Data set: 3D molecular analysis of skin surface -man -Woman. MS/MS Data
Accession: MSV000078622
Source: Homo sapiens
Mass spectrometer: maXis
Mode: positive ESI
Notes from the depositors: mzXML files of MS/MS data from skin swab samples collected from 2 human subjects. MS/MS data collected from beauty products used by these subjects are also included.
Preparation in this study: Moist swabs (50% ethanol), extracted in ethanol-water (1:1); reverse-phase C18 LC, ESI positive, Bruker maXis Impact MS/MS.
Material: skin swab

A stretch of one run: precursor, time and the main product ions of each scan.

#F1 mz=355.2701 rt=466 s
353.3028 339
353.2964 400
353.2783 739
339.3881 347
331.2978 999
313.2945 434
312.9743 382
311.3499 313
288.9195 330
280.9602 330
268.9958 391
218.9127 322
208.0339 313
99.0687 417

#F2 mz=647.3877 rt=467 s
614.3759 999
604.0956 876
603.4453 631
580.4296 753
526.9748 613
519.9542 824
457.1119 753
428.8692 683
391.8880 981
391.0573 613
308.9494 613
301.2090 701
283.1962 666
270.9773 859

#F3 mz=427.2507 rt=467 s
425.3612 789
425.2380 894
425.0329 789
328.2196 701
311.2868 719
303.2570 806
301.0674 771
299.1920 999
291.8849 736
259.2552 736
247.9521 719
247.1194 841
226.9554 666
133.0493 683

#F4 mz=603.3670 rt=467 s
573.3557 703
561.8778 796
557.9507 759
532.8934 722
465.1627 629
435.1353 629
399.9496 907
357.9657 703
337.1336 611
302.9626 611
296.9109 629
256.8450 833
236.0686 999
209.0397 777

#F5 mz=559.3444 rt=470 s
557.3060 500
555.8225 999
547.9454 462
522.2611 777
493.8842 647
461.9016 740
424.2613 592
412.1670 684
386.0749 944
379.2123 573
362.9105 703
313.2062 481
301.2120 647
238.9264 962

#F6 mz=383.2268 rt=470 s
381.2955 999
351.1530 407
349.0902 203
341.3297 133
338.3377 415
337.2172 309
325.1654 168
315.0084 760
313.0161 150
294.9113 53
269.8806 292
269.2924 265
194.1132 486
107.9666 451

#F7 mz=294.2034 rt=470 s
274.2229 182
253.0919 210
252.9748 170
240.8713 138
226.9460 178
187.0833 121
161.1381 158
160.8376 77
160.1338 999
143.1305 105
142.1267 170
137.0193 162
116.0094 142
114.0949 214

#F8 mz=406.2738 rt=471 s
404.3266 829
404.2467 622
404.1546 641
364.1777 566
361.3163 716
360.3108 792
345.1455 471
342.3120 716
338.9598 509
320.8808 792
270.9867 829
135.0142 999

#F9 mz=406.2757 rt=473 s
401.4589 803
372.2924 588
361.3202 646
360.3223 764
346.9113 764
343.2332 784
324.2333 999
313.2275 784
278.9024 784
270.9835 784
269.8643 646
195.1210 725
181.9531 705
119.0859 744

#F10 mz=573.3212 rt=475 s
573.3224 580
571.3187 999
569.8386 634
536.8086 621
517.2567 634
483.8960 648
455.9926 554
443.8155 864
424.3184 513
312.8821 675
309.9954 567
270.9865 783
215.0576 608
135.0072 648

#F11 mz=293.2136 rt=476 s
291.1402 149
274.1041 221
273.2142 487
250.9499 159
226.9459 124
161.1354 145
160.9158 121
160.1353 999
156.9521 159
142.1275 138
140.1109 142
120.0453 156
112.1203 190
102.0939 131

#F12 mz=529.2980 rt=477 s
511.0571 795
463.8837 610
460.9268 999
445.9731 610
440.9821 593
438.8868 576
391.9424 745
342.8976 745
310.8475 593
288.0958 694
271.9833 525
269.9557 795
232.1284 897
177.1110 829

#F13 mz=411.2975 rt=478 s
409.2953 482
409.2068 624
379.2199 571
343.0007 535
342.9639 535
324.9501 589
318.0318 731
280.2097 500
229.0704 642
221.0817 821
209.9869 999
184.8986 660
172.2143 714
162.0487 696

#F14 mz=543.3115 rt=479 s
500.8697 721
477.9092 777
474.3269 758
406.9558 666
399.1892 647
389.9438 999
378.2945 740
377.1304 666
373.9027 999
345.7928 685
315.0932 666
271.9900 796
226.9521 703
183.0740 925

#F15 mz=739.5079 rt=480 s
691.4584 57
491.9100 59
385.0438 52
383.3059 137
382.3018 327
381.2964 999
380.2869 68
380.1860 57
367.9550 58
323.2202 57
312.9707 72
241.9878 61
226.9493 51
135.0051 64

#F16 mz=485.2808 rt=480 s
483.2799 672
465.4415 672
448.2839 730
443.2799 807
438.2748 884
437.8375 999
397.2677 576
381.2965 615
342.1909 845
295.1988 672
255.0779 807
225.9491 596
196.2067 903
129.9913 941

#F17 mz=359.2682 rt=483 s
357.2503 290
357.1411 260
343.3059 313
342.3114 703
341.3065 999
321.6621 230
315.2841 242
279.7705 272
267.2692 639
249.2592 325
226.9042 254
165.1617 278
97.1058 284
95.1083 254

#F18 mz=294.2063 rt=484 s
257.1127 408
251.1300 367
238.2412 377
226.9530 999
193.1193 469
168.1442 438
161.1433 530
160.1359 775
156.8502 469
142.1278 367
139.0081 469
102.0944 428
94.0536 418
83.0722 459

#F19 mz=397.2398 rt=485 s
395.2000 500
388.8723 592
378.2872 703
350.9410 759
338.2233 647
331.0847 685
298.9132 685
207.0219 629
170.8671 537
169.0538 999
135.0058 721
105.0976 795

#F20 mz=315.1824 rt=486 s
313.2144 999
304.7107 584
296.2939 507
281.2939 507
269.9627 553
239.1052 722
208.1975 569
135.0050 538

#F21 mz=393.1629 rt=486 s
391.3169 654
365.7407 454
355.2824 454
353.2711 527
341.2823 509
302.9244 400
272.9100 708
270.9969 509
256.0196 781
239.8504 818
221.0761 745
154.9743 799
135.0121 999
121.9675 836

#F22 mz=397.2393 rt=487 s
395.2395 622
384.1540 770
378.2910 786
358.8131 622
354.2029 540
353.2859 491
329.2597 999
304.9330 491
302.9313 622
299.1575 688
282.2124 573
249.0154 573
247.2694 884
213.0579 508

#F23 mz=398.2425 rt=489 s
395.3068 666
356.2357 607
355.0011 822
329.2514 763
316.0091 607
313.1960 685
311.2902 783
264.9704 999
262.9400 705
260.9529 900
223.9048 705
194.9405 822
169.8464 822
129.0583 842

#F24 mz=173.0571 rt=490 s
171.0702 875
153.1024 232
142.8405 713
139.9962 999

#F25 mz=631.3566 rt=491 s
629.4334 782
628.3940 724
626.7888 622
572.6555 564
526.2487 637
518.9791 637
504.9268 564
477.2880 550
465.8839 593
408.9218 608
270.9794 999
223.1819 782
185.8879 579
135.0085 637

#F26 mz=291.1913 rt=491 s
289.1293 227
273.2521 201
273.2153 470
244.8908 130
238.2567 201
232.8905 139
176.8493 256
161.1434 151
160.1347 999
144.1061 164
140.1088 180
140.0714 189
103.9360 84
101.1373 201

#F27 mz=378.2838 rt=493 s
376.2616 999
376.1226 890
359.1787 565
332.9808 782
318.8346 912
226.9642 912
215.1455 912
140.8992 543

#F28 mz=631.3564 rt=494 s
629.4263 672
610.9223 903
567.1489 749
509.2415 845
498.9032 922
430.8987 768
389.0014 961
384.0016 922
359.0202 826
354.0004 999
294.9456 787
271.0752 711
226.9539 864
136.0011 864

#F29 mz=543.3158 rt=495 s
541.3481 296
540.8422 289
507.3128 310
432.8633 269
416.9687 282
391.8957 406
342.9680 282
336.9618 317
336.9325 296
279.0654 351
270.9807 999
200.9541 317
184.8989 276
135.0074 303

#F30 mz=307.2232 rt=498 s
305.2425 96
305.1575 999
305.1090 282
293.0829 220
286.6829 220
242.0033 198
237.8637 152

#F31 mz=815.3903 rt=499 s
793.8887 926
781.6403 854
778.3668 854
743.3000 999
610.9029 817
585.2098 890
495.9348 817
430.9120 781
408.9099 872
359.0320 763
298.3013 890
270.9803 817
135.0046 763
109.8566 908

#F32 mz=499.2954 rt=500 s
497.2608 769
496.2362 999
473.2059 500
463.2849 654
408.2301 519
380.0466 365
362.9321 654
329.2372 769
226.9529 807
197.0607 826
184.9829 788
161.0525 442
158.9658 711
121.0135 423

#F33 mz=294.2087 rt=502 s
292.2248 105
274.2166 91
266.2253 89
237.1398 103
235.1369 82
219.1010 41
211.2434 110
161.9197 80
161.1423 181
160.8958 46
160.1364 999
158.9657 73
142.1200 96
96.0635 78

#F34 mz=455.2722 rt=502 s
453.3169 859
453.2822 759
423.2619 919
386.9435 759
368.9249 999
330.2520 560
320.8631 839
290.7298 240
262.9495 579
135.0096 939

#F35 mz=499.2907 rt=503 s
481.3915 482
480.2090 563
456.2140 517
415.2554 425
409.9400 459
364.8883 482
298.0294 608
297.9916 505
296.9825 528
294.9277 482
226.9530 999
129.9912 654
115.0214 436
107.9728 597

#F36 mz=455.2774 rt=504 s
453.3114 704
453.2309 999
452.6591 977
452.3354 863
413.2708 931
411.2384 522
373.2259 727
320.2075 886
314.8990 772

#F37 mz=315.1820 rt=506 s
313.2063 999
313.1712 333
309.0260 444
308.8477 603
285.3129 206
258.1155 397
253.3138 729
245.0650 618
210.8993 476
184.8880 286
184.1662 238
135.0025 666
124.1195 95
113.0749 476

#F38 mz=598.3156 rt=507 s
596.3962 999
595.9245 543
595.3902 582
579.5538 388
562.8308 397
532.9713 407
528.8446 436
508.3577 397
494.3360 427
425.9440 446
357.2204 436
331.1679 611
243.1469 485
177.1139 533

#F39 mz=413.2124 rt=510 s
411.3095 799
411.2503 539
411.2019 599
411.1538 519
410.4718 580
410.4033 619
373.1911 340
348.0053 519
346.9593 959
345.9000 819
275.0110 999
226.9490 719
158.9705 639
140.9888 559

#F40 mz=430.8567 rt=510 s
429.3018 236
429.2683 183
375.1967 207
371.1641 213
364.9047 236
363.1606 213
311.3143 195
287.1476 130
271.9866 225
232.1285 242
228.9620 154
227.9454 225
226.9529 999
161.8588 307

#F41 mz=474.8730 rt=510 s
473.3420 191
473.3145 351
473.1996 175
472.2877 191
451.7068 298
414.2542 239
406.9658 377
351.1903 244
338.9731 298
333.9508 229
273.7617 202
270.9790 999
268.9561 186
216.1564 229

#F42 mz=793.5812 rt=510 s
766.9704 741
731.9220 741
728.0455 826
710.7844 706
655.9474 654
588.7860 672
566.6321 706
565.7230 672
432.8669 672
402.8234 637
339.8900 689
270.9880 689
252.8957 654
135.0040 999

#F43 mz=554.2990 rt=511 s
552.3882 615
552.3579 892
552.3141 661
551.6339 953
551.3555 999
520.3255 753
430.9176 784
430.8778 753
387.9540 707
381.2922 677
362.9218 615
331.1095 677
315.0084 892
236.9221 677

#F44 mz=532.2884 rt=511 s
530.3506 479
529.8267 999
529.4116 458
529.3727 624
513.5074 572
497.2953 551
478.0918 395
461.0764 427
451.2713 416
440.9780 479
406.9517 500
333.1767 448
294.8634 572
227.9904 541

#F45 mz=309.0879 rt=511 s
307.2967 999
307.1837 686
307.1511 431
306.9270 725
290.8994 725
268.0041 274
226.9460 686
191.8492 588
134.9980 725
107.0464 118

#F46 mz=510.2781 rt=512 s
508.5454 693
507.8041 628
507.3451 951
507.3339 999
507.1821 580
471.7991 580
447.7946 709
439.2496 645
372.9028 628
338.9550 660
228.9138 628
201.0723 725
182.0925 870
135.0072 790

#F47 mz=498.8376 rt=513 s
498.8318 345
496.3061 367
495.2249 374
463.2710 244
461.2515 223
458.8741 280
372.1692 338
362.9596 230
362.9228 316
252.8766 345
226.9520 999
173.0745 266
117.8815 316
99.0824 288

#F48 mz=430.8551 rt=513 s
429.3154 232
428.7407 232
428.2917 215
428.2546 232
393.7567 188
371.1794 281
363.9270 182
362.9277 999
311.3002 292
294.9317 221
228.9650 237
226.9517 635
153.0011 248
75.9413 199

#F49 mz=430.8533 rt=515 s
429.3196 503
429.2645 261
429.1614 178
428.3076 255
398.2318 210
362.9979 223
362.9247 185
313.9041 178
312.2949 235
296.9517 216
294.9409 204
226.9525 999
158.9631 280
90.0956 344

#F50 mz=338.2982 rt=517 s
336.2281 270
321.2949 243
306.3490 216
303.3095 342
300.8637 288
270.2897 432
241.9724 279
212.2049 549
202.9932 279
194.1080 432
167.1472 423
135.0051 999
128.1106 369
114.0929 477

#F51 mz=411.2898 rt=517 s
409.3293 943
409.2169 795
406.7838 259
394.8125 795
371.1738 999
343.1266 407
343.0124 777
341.1023 111
314.3911 111
312.1792 795
227.0543 592
158.9693 813

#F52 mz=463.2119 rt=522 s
461.3676 820
461.2950 553
461.2608 999
460.9531 678
460.2832 856
419.9037 589
393.2007 946
365.1205 589
296.1123 642
270.9739 696
226.1376 571
173.0800 660
158.9632 500
135.0054 749

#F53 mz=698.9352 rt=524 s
696.6328 696
670.0211 494
627.9548 573
608.9177 528
601.3692 483
562.9960 483
559.9264 741
475.9410 595
391.0413 528
312.2938 561
270.9761 797
265.9625 561
237.0357 494
226.9542 999

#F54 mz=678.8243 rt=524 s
677.3070 431
675.3437 473
645.6711 421
542.9216 568
541.2819 421
518.9608 442
502.9834 452
474.9431 515
372.9034 526
292.2929 431
270.9787 999
263.1143 505
260.0118 547
135.0074 810

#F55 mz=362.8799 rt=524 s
361.1485 321
361.1206 391
361.0557 295
360.3603 252
360.3263 235
347.3194 243
295.9480 374
260.1241 634
228.0118 122
226.9853 113
226.9513 999
203.0555 452
158.9883 487
76.9313 443

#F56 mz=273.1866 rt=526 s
271.0807 749
250.2694 583
233.9601 599
232.9537 999
230.9988 699
201.0355 766
160.1375 966
136.0101 866
135.0044 783
100.0792 982

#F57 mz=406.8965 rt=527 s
405.3436 380
405.2675 339
405.1801 272
405.1232 363
404.2746 272
404.1105 281
348.2690 157
336.9687 454
274.0285 281
270.9792 892
249.2790 438
162.1324 281
135.0070 999
76.9626 429

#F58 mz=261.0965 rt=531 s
236.1757 133
214.8189 999
161.1283 755
139.8831 977
107.9709 621

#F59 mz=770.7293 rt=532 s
764.4718 289
716.3885 221
700.6464 194
635.8915 208
634.8704 208
566.9174 226
498.9151 226
498.2685 208
463.1991 212
362.9219 321
342.8724 194
226.9499 999
158.9708 226
135.0052 208

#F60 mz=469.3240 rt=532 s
467.7878 745
467.3661 999
466.5404 507
466.2869 552
465.2433 567
452.9721 507
430.2459 611
401.0878 537
397.2274 611
332.9478 656
293.7368 522
265.9670 686
262.9460 775
226.9522 701

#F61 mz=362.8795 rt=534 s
361.3234 168
361.2289 129
361.1909 152
361.1175 257
361.0768 112
320.9874 112
296.9306 132
293.9992 125
269.8607 102
268.2808 119
250.0900 145
226.9529 999
218.0268 112
158.9633 277

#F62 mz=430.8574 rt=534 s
429.2276 162
427.8631 214
415.2548 192
366.0405 203
362.9277 413
361.9667 166
311.2867 203
305.1200 184
294.9395 295
260.9491 170
228.9497 155
227.9482 162
226.9506 999
90.9740 181

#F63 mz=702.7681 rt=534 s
699.5343 197
699.0203 216
698.5233 220
654.7576 201
566.8939 431
474.9377 193
430.9134 250
362.9176 223
270.9823 348
250.8836 178
228.9527 189
227.9602 185
226.9532 999
135.0061 185

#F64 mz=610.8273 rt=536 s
608.3794 526
607.4008 484
475.9315 894
474.9342 999
472.9003 452
437.1795 473
356.0702 463
341.9330 494
309.1904 631
226.9459 641
202.9873 442
158.9631 452
148.0720 610
135.0071 442

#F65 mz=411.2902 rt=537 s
409.3239 636
409.2165 599
409.1750 726
386.2864 599
373.3606 291
371.1602 745
353.0652 527
343.8862 381
343.2223 509
341.2380 363
233.9331 618
224.9958 763
208.1256 654
135.0051 999

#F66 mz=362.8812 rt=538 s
361.2430 94
361.1956 110
361.1381 108
361.0632 108
360.3187 66
360.2432 97
316.9897 108
305.1485 116
301.2089 97
226.9498 999
197.9723 105
158.9695 121
156.9898 166
132.9850 47

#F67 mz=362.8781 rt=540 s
361.2672 248
361.2104 284
361.1479 211
361.1112 306
361.0554 241
360.1598 182
297.0648 335
295.9820 299
226.9509 999
159.1638 146
158.9660 503
158.9480 284

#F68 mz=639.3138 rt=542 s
637.1979 689
636.1693 758
589.9307 810
568.8862 758
567.8120 706
431.7289 999
318.6814 758
285.9987 672
279.1215 706
272.2655 913
216.9294 689
199.1019 740
136.0148 913
134.0194 689

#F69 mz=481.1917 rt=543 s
479.3325 532
479.2585 467
479.2236 999
441.2973 660
437.8909 467
413.2704 822
374.2605 548
370.9455 693
347.9644 548
305.1619 612
227.9783 806
226.9669 548
218.9211 500
132.9871 660

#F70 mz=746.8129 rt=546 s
716.5475 272
612.9456 288
610.9114 358
609.8113 282
474.9492 444
406.9520 373
401.9335 252
391.9427 257
387.1746 267
336.9323 267
313.3015 267
294.9452 262
270.9800 999
206.1094 262

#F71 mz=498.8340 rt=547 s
496.8121 125
496.3787 105
496.3065 163
479.4463 105
459.9366 157
362.9271 166
332.9482 143
295.0003 102
294.9359 221
228.1018 128
226.9882 184
226.9521 999
226.8892 125
199.0881 105

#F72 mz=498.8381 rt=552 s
497.3217 229
497.2774 294
476.9915 257
463.2838 415
431.9316 327
375.0848 219
365.1390 238
362.9265 345
294.9404 275
227.9633 219
226.9548 999
158.9760 196
144.0079 210
135.8989 191

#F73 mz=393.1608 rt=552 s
391.3477 883
391.1985 672
390.3602 403
390.3327 826
383.3582 672
345.9184 480
328.1216 500
313.7910 480
307.1152 480
255.1506 557
238.9171 942
238.8464 115
149.0250 999
128.9564 960

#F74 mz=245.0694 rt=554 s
243.1215 516
243.0883 709
208.1626 854
200.1252 564
198.1091 483
160.9132 451
158.1560 97
123.1369 999
121.8530 371
107.9706 661

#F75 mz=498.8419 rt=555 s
497.3234 257
497.2310 205
496.2576 209
444.1221 285
430.9154 604
367.2946 243
362.9243 861
294.9425 438
271.9802 195
252.8705 200
242.9450 266
226.9534 999
197.9357 205
135.0027 276

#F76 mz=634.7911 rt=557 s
633.1253 206
631.4441 412
566.8923 257
430.9146 999
420.8942 321
362.9263 701
334.2379 192
301.2117 188
299.9938 188
279.1114 192
270.9995 215
256.9272 257
226.9510 880
184.8915 206

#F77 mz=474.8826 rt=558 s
473.3417 938
473.2392 335
472.3235 274
406.7145 329
396.0382 356
338.9738 404
336.9172 691
272.9883 253
270.9773 848
252.8796 287
213.0836 267
200.9565 301
199.9282 342
135.0065 999

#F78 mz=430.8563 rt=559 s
429.3121 145
429.2657 138
429.1738 155
428.3063 117
397.2395 172
365.7744 141
362.9247 305
296.9859 114
294.9899 110
294.9393 165
226.9531 999
211.1710 105
169.0536 107
158.9624 105

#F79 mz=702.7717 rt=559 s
700.0456 147
699.5350 293
699.3817 175
699.0248 590
698.4873 175
658.1081 137
634.8800 194
566.8866 309
498.9067 256
430.9135 331
406.9598 178
313.3119 140
291.9389 140
226.9538 999

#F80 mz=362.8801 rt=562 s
361.1770 113
361.1406 120
361.1138 190
361.0559 95
360.1943 113
360.0735 95
305.1657 102
298.0058 104
294.9464 120
285.0881 102
226.9539 999
158.9698 335
87.0229 97
81.9354 111

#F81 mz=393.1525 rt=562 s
391.2030 689
349.9465 517
309.1034 534
295.9687 655
280.0139 792
265.9626 586
256.9598 534
226.9494 792
199.0940 999
158.9683 809
150.0303 500
135.0029 465
111.0507 861

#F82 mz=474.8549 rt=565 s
474.8562 363
473.3442 999
473.2487 344
451.3225 261
429.1739 261
410.8634 261
407.9483 318
387.1630 267
338.9636 337
270.9779 770
270.0116 375
200.9569 312
135.0017 293
90.9988 337

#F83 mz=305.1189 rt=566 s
303.2101 425
303.1442 999
303.1011 612
302.1249 387
284.7723 487
269.0611 425
229.7942 500
184.8178 325
177.8590 75

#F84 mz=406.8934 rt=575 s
405.2611 186
405.1748 157
404.1903 145
366.3000 219
339.1898 173
338.3474 161
272.9789 157
270.9788 999
270.0025 165
268.9694 297
252.8832 210
252.2159 210
135.0057 694
133.0813 178

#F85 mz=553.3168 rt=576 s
551.6304 393
551.3541 401
550.6243 999
550.3564 261
528.6382 225
474.9383 169
407.0000 180
315.1745 180
309.9852 156
296.3331 245
271.9802 148
270.9736 205
226.9527 169
208.1973 148

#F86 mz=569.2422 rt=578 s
567.3008 244
566.3912 263
526.9287 244
511.9082 191
498.8890 306
489.9125 244
430.9136 674
362.9252 770
289.0833 249
265.9656 244
227.9636 210
226.9521 999
158.0262 210
106.0093 263

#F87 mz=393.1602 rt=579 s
393.1571 564
391.2079 500
377.3122 677
371.8548 580
364.8048 419
354.1840 677
329.2440 677
292.7420 403
279.1584 500
258.0293 516
255.9844 999
255.0110 532
198.0450 564
120.0085 854

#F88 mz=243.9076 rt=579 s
242.1889 164
241.1804 639
217.1701 213
209.1201 639
185.0125 409
178.8660 98
175.9664 622
158.9681 639
156.0462 999
134.0933 950
105.8618 655

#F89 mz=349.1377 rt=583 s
347.1562 879
347.1272 719
307.2656 520
306.2862 999
295.6947 320
274.2001 839
263.0432 759
207.0648 619
160.1345 740
158.1213 799
97.8878 120

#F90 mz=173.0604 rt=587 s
171.1404 466
171.1040 555
171.0650 755
161.0626 533
139.9938 688
135.1046 911
132.0048 977
107.0898 977
98.0987 999

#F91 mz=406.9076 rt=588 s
405.3483 192
405.2802 123
405.1735 576
405.1151 212
342.0550 221
282.9518 143
271.9839 98
270.9777 999
270.1459 295
268.9600 49
226.9605 241
156.9850 187
135.0077 787
